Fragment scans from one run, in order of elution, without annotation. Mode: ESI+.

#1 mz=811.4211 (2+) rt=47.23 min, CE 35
665.795 = 0.03
666.447 = 0.16
680.405 = 0.67
681.409 = 0.04
722.964 = 0.15
728.146 = 0.07
736.769 = 1.00
737.488 = 0.31
788.286 = 0.12
788.905 = 0.09
793.145 = 0.06
794.019 = 0.10
801.914 = 0.05
994.375 = 0.02
995.477 = 0.04
1065.518 = 0.04
1066.498 = 0.07
1067.560 = 0.03
1164.413 = 0.07
1165.513 = 0.21
1166.472 = 0.05
1221.555 = 0.03
1222.448 = 0.07
1223.458 = 0.03

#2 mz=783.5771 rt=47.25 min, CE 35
446.719 = 0.23
479.687 = 0.14
500.036 = 0.06
502.783 = 1.00
503.601 = 0.20
520.663 = 0.06
521.573 = 0.63
548.633 = 0.38
553.872 = 0.72
599.529 = 0.03
639.511 = 0.08
642.899 = 0.12
670.810 = 0.06
737.224 = 0.12
765.514 = 0.35

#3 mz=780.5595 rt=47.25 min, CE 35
349.411 = 0.08
417.363 = 0.20
426.301 = 0.18
438.305 = 0.25
455.386 = 0.35
498.209 = 0.13
500.361 = 1.00
501.054 = 0.19
502.556 = 0.43
518.377 = 0.21
520.364 = 0.63
528.468 = 0.16
547.984 = 0.26
549.218 = 0.78
556.422 = 0.14
569.345 = 0.10
572.212 = 0.13
597.121 = 0.09
601.663 = 0.15
620.403 = 0.21
679.428 = 0.18
687.237 = 0.42
697.454 = 0.60
722.412 = 0.35
733.418 = 0.18
735.036 = 0.37
737.196 = 0.78
753.343 = 0.11

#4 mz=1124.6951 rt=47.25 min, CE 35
864.448 = 0.02
994.764 = 0.03
995.600 = 0.06
1038.618 = 0.05
1065.702 = 0.25
1066.576 = 1.00
1067.669 = 0.05
1096.558 = 0.03
1105.877 = 0.05
1106.652 = 0.24

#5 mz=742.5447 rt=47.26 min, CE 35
601.410 = 1.00

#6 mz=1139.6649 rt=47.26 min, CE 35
1010.554 = 0.04
1053.552 = 0.03
1081.537 = 1.00
1082.534 = 0.04
1111.595 = 0.03
1121.599 = 0.40

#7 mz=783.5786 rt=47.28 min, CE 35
346.417 = 0.34
379.236 = 0.22
433.072 = 0.43
439.384 = 0.07
502.528 = 0.93
503.494 = 1.00
520.395 = 0.44
521.346 = 0.66
532.738 = 0.22
571.575 = 0.06
584.195 = 0.07
600.502 = 0.13
601.537 = 0.12
661.593 = 0.25
665.579 = 0.21
671.226 = 0.21
698.655 = 0.17
724.357 = 0.31
739.214 = 0.09
750.990 = 0.39
765.124 = 0.15

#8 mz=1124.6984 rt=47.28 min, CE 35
899.528 = 0.02
995.588 = 0.07
1038.815 = 0.03
1066.488 = 1.00
1067.611 = 0.05
1096.578 = 0.04
1106.572 = 0.24

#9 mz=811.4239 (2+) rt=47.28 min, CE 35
308.195 = 0.03
666.457 = 0.16
671.892 = 0.02
679.776 = 0.09
680.504 = 0.46
681.425 = 0.02
722.971 = 0.16
728.176 = 0.05
736.766 = 1.00
737.473 = 0.27
788.335 = 0.19
788.956 = 0.07
793.662 = 0.08
794.469 = 0.03
801.830 = 0.03
994.405 = 0.03
995.481 = 0.04
1065.402 = 0.05
1066.428 = 0.08
1067.409 = 0.02
1164.493 = 0.08
1165.495 = 0.17
1166.566 = 0.05
1221.422 = 0.02
1222.516 = 0.09
1223.574 = 0.03

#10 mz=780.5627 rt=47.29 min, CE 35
328.323 = 0.07
335.154 = 0.16
403.006 = 0.08
468.010 = 0.07
472.503 = 0.19
473.210 = 0.13
492.587 = 0.08
500.352 = 0.63
501.270 = 0.07
502.331 = 1.00
503.498 = 0.05
518.305 = 0.23
520.206 = 0.83
543.290 = 0.11
548.224 = 0.21
572.278 = 0.37
597.400 = 0.32
598.622 = 0.09
599.818 = 0.09
648.419 = 0.07
682.507 = 0.12
697.301 = 0.78
722.586 = 0.09
733.986 = 0.14
737.499 = 0.30
745.524 = 0.13
760.771 = 0.05
762.317 = 0.46

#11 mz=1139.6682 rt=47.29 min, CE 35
1010.585 = 0.05
1053.544 = 0.03
1081.559 = 1.00
1082.567 = 0.04
1111.531 = 0.03
1121.554 = 0.36

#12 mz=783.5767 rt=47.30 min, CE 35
448.333 = 0.02
498.474 = 0.06
501.412 = 0.04
502.555 = 0.94
503.373 = 0.47
520.453 = 1.00
521.768 = 0.19
527.244 = 0.05
555.476 = 0.05
600.366 = 0.08
603.632 = 0.10
724.389 = 0.02
737.520 = 0.08
765.057 = 0.08

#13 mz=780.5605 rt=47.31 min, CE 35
393.055 = 0.12
420.952 = 0.15
463.434 = 0.28
465.496 = 0.14
481.019 = 0.17
500.225 = 0.38
502.329 = 1.00
503.290 = 0.21
518.483 = 0.37
520.297 = 0.44
547.843 = 0.16
597.619 = 0.20
600.775 = 0.44
617.729 = 0.20
637.510 = 0.18
640.271 = 0.15
659.420 = 0.15
661.150 = 0.12
685.736 = 0.13
697.211 = 0.21
698.710 = 0.12
703.546 = 0.15
737.404 = 0.58
744.248 = 0.13
762.227 = 0.35
762.853 = 0.42
763.524 = 0.40
775.549 = 0.11

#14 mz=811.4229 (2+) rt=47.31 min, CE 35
308.138 = 0.02
666.228 = 0.12
667.131 = 0.04
679.826 = 0.07
680.480 = 0.39
681.507 = 0.03
722.946 = 0.14
728.054 = 0.04
736.939 = 1.00
737.857 = 0.06
788.481 = 0.20
793.411 = 0.06
794.078 = 0.06
802.261 = 0.04
994.334 = 0.02
995.424 = 0.04
1065.425 = 0.03
1066.392 = 0.06
1164.572 = 0.07
1165.536 = 0.15
1166.635 = 0.04
1221.785 = 0.03
1222.652 = 0.07

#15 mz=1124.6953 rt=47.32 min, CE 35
994.588 = 0.04
995.626 = 0.07
1038.625 = 0.04
1065.633 = 0.40
1066.625 = 1.00
1067.670 = 0.03
1096.601 = 0.03
1105.714 = 0.09
1106.661 = 0.25

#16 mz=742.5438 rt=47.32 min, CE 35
601.371 = 1.00

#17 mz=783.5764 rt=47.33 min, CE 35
265.899 = 0.03
457.344 = 0.04
471.374 = 0.05
502.400 = 1.00
503.421 = 0.58
520.363 = 0.52
521.404 = 0.41
543.264 = 0.09
553.351 = 0.47
599.729 = 0.06
600.709 = 0.14
615.367 = 0.08
663.327 = 0.07
691.309 = 0.04
755.449 = 0.12

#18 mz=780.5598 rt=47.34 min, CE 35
339.377 = 0.13
341.243 = 0.18
363.330 = 0.12
400.294 = 0.29
424.233 = 0.11
441.317 = 0.11
457.288 = 0.07
497.990 = 0.32
500.529 = 0.97
502.421 = 1.00
518.298 = 0.29
520.636 = 0.13
548.844 = 0.27
572.644 = 0.06
597.363 = 0.09
601.383 = 0.17
613.485 = 0.19
621.182 = 0.07
629.629 = 0.10
631.314 = 0.43
639.591 = 0.31
640.322 = 0.18
697.301 = 0.13
724.277 = 0.09
737.249 = 0.34
744.302 = 0.16
759.003 = 0.32
763.087 = 0.60

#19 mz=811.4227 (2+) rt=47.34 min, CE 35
308.229 = 0.02
665.835 = 0.03
666.593 = 0.12
680.250 = 0.41
681.005 = 0.11
722.935 = 0.12
727.775 = 0.03
728.475 = 0.03
736.347 = 0.08
737.027 = 1.00
788.490 = 0.20
793.492 = 0.05
794.215 = 0.05
802.152 = 0.03
994.418 = 0.03
995.469 = 0.03
1065.438 = 0.04
1066.483 = 0.07
1067.515 = 0.02
1164.581 = 0.08
1165.526 = 0.13
1166.473 = 0.05
1221.703 = 0.03
1222.556 = 0.07
1223.474 = 0.03

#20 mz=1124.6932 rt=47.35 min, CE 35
864.446 = 0.02
994.659 = 0.03
995.573 = 0.07
1038.638 = 0.03
1065.568 = 0.27
1066.603 = 1.00
1067.627 = 0.04
1096.556 = 0.03
1105.701 = 0.07
1106.603 = 0.24

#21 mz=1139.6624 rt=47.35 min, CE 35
1010.614 = 0.04
1053.534 = 0.03
1081.569 = 1.00
1082.688 = 0.03
1111.541 = 0.03
1121.565 = 0.40

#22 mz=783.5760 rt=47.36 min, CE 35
499.710 = 0.28
502.487 = 1.00
503.378 = 0.45
520.211 = 0.52
521.319 = 0.99
531.852 = 0.14
553.463 = 0.97
556.424 = 0.10
599.587 = 0.67
600.230 = 0.23
603.117 = 0.29
614.674 = 0.44
681.575 = 0.06

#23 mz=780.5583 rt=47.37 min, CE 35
395.424 = 0.11
438.517 = 0.11
441.214 = 0.08
455.421 = 0.09
480.418 = 0.11
500.213 = 0.59
502.416 = 1.00
518.262 = 0.16
520.352 = 0.34
548.367 = 0.67
568.127 = 0.10
572.450 = 0.93
584.024 = 0.15
597.665 = 0.18
601.090 = 0.08
603.534 = 0.16
620.141 = 0.12
639.586 = 0.23
644.421 = 0.09
663.108 = 0.11
682.482 = 0.14
685.358 = 0.23
697.527 = 0.67
701.645 = 0.19
737.462 = 0.47
748.364 = 0.12
763.462 = 0.16
766.563 = 0.41

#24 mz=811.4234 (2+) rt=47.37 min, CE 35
308.205 = 0.03
456.209 = 0.02
666.296 = 0.14
666.992 = 0.06
680.415 = 0.78
722.985 = 0.18
727.860 = 0.04
728.529 = 0.05
736.768 = 1.00
737.561 = 0.38
788.297 = 0.18
789.001 = 0.11
793.647 = 0.11
802.109 = 0.05
994.516 = 0.02
995.435 = 0.05
1065.528 = 0.04
1066.465 = 0.07
1067.457 = 0.02
1164.495 = 0.08
1165.555 = 0.19
1166.470 = 0.05
1221.483 = 0.05
1222.521 = 0.06
1223.541 = 0.03

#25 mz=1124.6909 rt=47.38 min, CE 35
864.428 = 0.03
994.510 = 0.03
995.577 = 0.09
1038.591 = 0.04
1065.771 = 0.34
1066.646 = 1.00
1067.577 = 0.04
1096.605 = 0.04
1105.821 = 0.07
1106.645 = 0.26

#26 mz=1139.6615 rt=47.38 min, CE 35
1010.565 = 0.04
1053.631 = 0.04
1081.524 = 1.00
1082.584 = 0.04
1111.607 = 0.03
1121.599 = 0.39

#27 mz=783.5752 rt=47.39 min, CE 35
406.078 = 0.10
445.977 = 0.06
499.247 = 0.21
502.332 = 0.67
503.344 = 1.00
508.765 = 0.09
520.148 = 0.38
521.341 = 0.39
531.149 = 0.12
537.495 = 0.06
553.659 = 0.28
556.397 = 0.08
571.569 = 0.08
598.929 = 0.06
620.150 = 0.11
642.658 = 0.03
701.820 = 0.36
737.322 = 0.27
740.297 = 0.10
759.987 = 0.16
762.433 = 0.06
765.382 = 0.34
766.421 = 0.16

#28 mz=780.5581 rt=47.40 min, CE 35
306.050 = 0.24
319.206 = 0.11
393.657 = 0.15
397.311 = 0.10
422.687 = 0.14
439.786 = 0.09
444.420 = 0.11
445.767 = 0.08
455.096 = 0.25
485.304 = 0.28
500.403 = 0.86
501.170 = 0.10
502.425 = 1.00
515.243 = 0.12
518.203 = 0.35
520.264 = 0.56
544.093 = 0.15
548.060 = 0.65
559.312 = 0.37
599.498 = 0.08
601.353 = 0.18
618.515 = 0.07
639.523 = 0.32
697.336 = 0.69
737.313 = 0.21
751.656 = 0.18
762.991 = 0.85
763.683 = 0.14

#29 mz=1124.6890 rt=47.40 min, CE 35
864.437 = 0.03
994.519 = 0.03
995.610 = 0.07
1038.612 = 0.04
1065.709 = 0.28
1066.588 = 1.00
1067.558 = 0.04
1096.619 = 0.04
1106.093 = 0.10
1106.702 = 0.20

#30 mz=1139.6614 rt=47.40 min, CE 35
1010.654 = 0.04
1053.504 = 0.04
1081.490 = 1.00
1082.638 = 0.05
1111.583 = 0.03
1121.611 = 0.42

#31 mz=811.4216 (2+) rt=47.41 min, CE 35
308.249 = 0.03
665.729 = 0.04
666.579 = 0.17
679.939 = 0.15
680.550 = 0.45
681.457 = 0.04
723.016 = 0.15
727.852 = 0.03
728.523 = 0.05
736.764 = 1.00
737.498 = 0.27
788.531 = 0.25
793.725 = 0.10
794.458 = 0.02
802.188 = 0.04
995.491 = 0.03
1065.542 = 0.04
1066.550 = 0.06
1164.487 = 0.08
1165.506 = 0.15
1166.527 = 0.06
1221.646 = 0.03
1222.523 = 0.06
1223.529 = 0.02

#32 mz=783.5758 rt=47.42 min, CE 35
319.109 = 0.24
362.094 = 0.10
408.054 = 0.03
455.384 = 0.07
499.527 = 0.35
502.295 = 0.57
503.326 = 0.64
520.182 = 0.94
521.409 = 1.00
523.299 = 0.03
553.301 = 0.19
599.257 = 0.03
600.830 = 0.06
601.983 = 0.20
619.929 = 0.35
642.442 = 0.06
671.420 = 0.19
703.620 = 0.13

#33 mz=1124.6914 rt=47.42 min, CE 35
864.506 = 0.02
994.513 = 0.02
995.548 = 0.08
1038.590 = 0.04
1065.670 = 0.30
1066.591 = 1.00
1067.605 = 0.03
1096.618 = 0.04
1105.740 = 0.07
1106.667 = 0.25

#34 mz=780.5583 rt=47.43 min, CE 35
333.204 = 0.18
377.089 = 0.11
379.128 = 0.14
455.346 = 0.25
499.980 = 0.30
502.504 = 0.97
503.456 = 0.19
509.346 = 0.13
518.550 = 0.37
520.276 = 1.00
539.073 = 0.92
542.908 = 0.25
549.044 = 0.54
556.559 = 0.05
572.606 = 0.26
586.538 = 0.06
627.581 = 0.10
632.795 = 0.21
639.294 = 0.32
662.273 = 0.21
697.308 = 0.30
698.207 = 0.25
736.428 = 0.67
737.233 = 0.50
743.963 = 0.22
749.720 = 0.16
760.677 = 0.19
761.868 = 0.56

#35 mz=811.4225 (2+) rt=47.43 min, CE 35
308.197 = 0.04
439.042 = 0.02
456.193 = 0.03
666.391 = 0.18
680.248 = 0.47
680.902 = 0.15
722.830 = 0.16
723.554 = 0.04
728.118 = 0.09
736.786 = 1.00
737.461 = 0.35
788.289 = 0.17
789.012 = 0.10
793.651 = 0.10
794.422 = 0.03
802.179 = 0.03
995.463 = 0.04
1065.399 = 0.03
1066.525 = 0.10
1067.457 = 0.03
1164.490 = 0.08
1165.438 = 0.16
1166.448 = 0.05
1221.587 = 0.04
1222.511 = 0.09
1223.553 = 0.02

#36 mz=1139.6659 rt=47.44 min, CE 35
1010.643 = 0.03
1053.520 = 0.03
1081.529 = 1.00
1082.542 = 0.04
1111.527 = 0.03
1121.571 = 0.40

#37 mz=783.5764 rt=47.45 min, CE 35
347.395 = 0.02
424.966 = 0.13
499.586 = 0.03
502.207 = 1.00
503.375 = 0.93
520.382 = 0.09
521.079 = 0.05
521.715 = 0.03
554.108 = 0.34
600.492 = 0.10
602.845 = 0.06
645.049 = 0.07
755.256 = 0.07

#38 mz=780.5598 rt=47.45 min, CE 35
263.228 = 0.08
311.209 = 0.06
431.066 = 0.09
436.125 = 0.16
444.935 = 0.18
457.554 = 0.06
458.524 = 0.25
485.458 = 0.06
500.317 = 0.35
502.220 = 0.24
516.577 = 0.18
518.490 = 0.35
520.424 = 0.36
547.861 = 0.26
548.821 = 1.00
568.668 = 0.07
572.579 = 0.11
579.773 = 0.10
582.443 = 0.16
623.690 = 0.09
655.801 = 0.10
697.298 = 0.09
698.723 = 0.12
718.616 = 0.07
722.634 = 0.19
734.389 = 0.11
737.259 = 0.13
762.023 = 0.10

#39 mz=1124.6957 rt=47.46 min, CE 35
995.638 = 0.06
1038.635 = 0.03
1066.508 = 1.00
1067.672 = 0.03
1096.561 = 0.03
1106.530 = 0.24

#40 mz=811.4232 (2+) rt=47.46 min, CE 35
666.133 = 0.12
667.065 = 0.03
680.235 = 0.36
680.973 = 0.12
722.984 = 0.11
728.259 = 0.06
736.950 = 1.00
737.890 = 0.06
788.502 = 0.19
793.793 = 0.09
995.327 = 0.03
1066.417 = 0.05
1164.554 = 0.07
1165.535 = 0.16
1166.604 = 0.06
1221.602 = 0.03
1222.564 = 0.04

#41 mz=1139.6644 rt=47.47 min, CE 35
1010.536 = 0.05
1053.532 = 0.03
1081.505 = 1.00
1082.656 = 0.03
1111.540 = 0.03
1121.585 = 0.39

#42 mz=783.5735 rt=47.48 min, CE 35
313.277 = 0.36
431.519 = 0.08
495.060 = 0.16
499.337 = 0.43
502.437 = 1.00
503.478 = 0.69
520.225 = 0.19
521.373 = 0.17
554.757 = 0.40
559.363 = 0.71
593.612 = 0.28
600.541 = 0.05
643.217 = 0.21
645.115 = 0.22
671.367 = 0.24
742.659 = 0.27

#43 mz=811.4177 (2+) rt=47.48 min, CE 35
308.342 = 0.03
456.154 = 0.02
666.195 = 0.11
667.041 = 0.02
679.845 = 0.07
680.522 = 0.52
723.054 = 0.13
727.911 = 0.03
736.779 = 1.00
737.470 = 0.33
788.542 = 0.21
793.272 = 0.05
793.919 = 0.10
802.114 = 0.04
994.450 = 0.02
995.534 = 0.03
1065.509 = 0.04
1066.487 = 0.08
1067.558 = 0.03
1164.587 = 0.11
1165.544 = 0.16
1166.500 = 0.06
1221.391 = 0.02
1222.517 = 0.08
1223.620 = 0.03

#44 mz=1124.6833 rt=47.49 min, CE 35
949.542 = 0.02
995.540 = 0.10
1038.485 = 0.05
1065.995 = 0.43
1066.649 = 1.00
1067.714 = 0.04
1096.612 = 0.05
1106.593 = 0.36

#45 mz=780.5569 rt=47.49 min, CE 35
317.126 = 0.07
334.374 = 0.12
354.256 = 0.25
364.336 = 0.22
369.340 = 0.24
376.344 = 0.12
443.201 = 0.06
447.242 = 0.06
471.190 = 0.06
500.421 = 1.00
502.413 = 0.74
518.378 = 0.23
520.380 = 0.41
548.537 = 0.55
572.468 = 0.08
582.226 = 0.24
598.550 = 0.13
621.745 = 0.15
639.199 = 0.06
655.571 = 0.14
661.438 = 0.12
670.175 = 0.08
671.583 = 0.18
685.714 = 0.21
737.533 = 0.12
750.562 = 0.12
762.733 = 0.44
763.452 = 0.34

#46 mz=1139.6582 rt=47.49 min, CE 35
1010.510 = 0.04
1053.538 = 0.03
1081.571 = 1.00
1082.575 = 0.03
1111.523 = 0.03
1121.561 = 0.41

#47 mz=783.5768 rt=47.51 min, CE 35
249.135 = 0.15
317.364 = 0.19
394.098 = 0.05
407.747 = 0.23
502.340 = 1.00
503.377 = 0.80
520.318 = 0.40
521.369 = 0.61
553.529 = 0.62
598.634 = 0.27
616.436 = 0.35
642.819 = 0.13
651.275 = 0.37
662.132 = 0.32
709.417 = 0.20
765.634 = 0.24
766.636 = 0.19

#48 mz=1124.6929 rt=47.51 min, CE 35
995.689 = 0.07
1038.670 = 0.04
1062.558 = 0.02
1065.741 = 0.25
1066.613 = 1.00
1067.705 = 0.04
1096.789 = 0.03
1105.842 = 0.04
1106.663 = 0.27

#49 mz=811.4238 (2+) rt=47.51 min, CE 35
308.149 = 0.03
456.338 = 0.02
666.250 = 0.13
679.979 = 0.20
680.606 = 0.41
681.446 = 0.04
722.920 = 0.12
723.582 = 0.05
727.794 = 0.03
728.608 = 0.05
736.837 = 1.00
737.537 = 0.28
788.369 = 0.21
789.143 = 0.05
793.643 = 0.09
794.506 = 0.03
802.050 = 0.04
995.418 = 0.05
1065.455 = 0.04
1066.445 = 0.11
1067.524 = 0.03
1164.647 = 0.13
1165.515 = 0.19
1166.434 = 0.05
1221.589 = 0.03
1222.598 = 0.10
1223.661 = 0.03
1359.562 = 0.02

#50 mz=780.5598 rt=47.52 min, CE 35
323.187 = 0.26
351.313 = 0.19
379.398 = 0.44
472.515 = 0.16
490.304 = 0.15
497.949 = 0.13
500.408 = 0.95
502.266 = 0.48
520.401 = 0.88
548.688 = 1.00
597.331 = 0.27
599.387 = 0.08
601.044 = 0.26
606.412 = 0.06
617.980 = 0.20
651.901 = 0.44
655.730 = 0.08
672.234 = 0.28
677.384 = 0.18
682.482 = 0.25
697.400 = 0.64
709.840 = 0.12
734.446 = 0.10
737.214 = 0.08
742.524 = 0.16
757.171 = 0.59
762.439 = 0.09
763.386 = 0.16

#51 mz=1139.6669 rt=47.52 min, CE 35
1010.485 = 0.04
1053.558 = 0.03
1081.531 = 1.00
1082.758 = 0.03
1111.585 = 0.03
1121.539 = 0.41

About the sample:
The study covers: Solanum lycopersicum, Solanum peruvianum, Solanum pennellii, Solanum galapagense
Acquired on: LTQ-FT (Thermo Fisher Scientific)
Sample: tissue: fruit; cultivar: LA0372; organism: Solanum peruvianum
Title: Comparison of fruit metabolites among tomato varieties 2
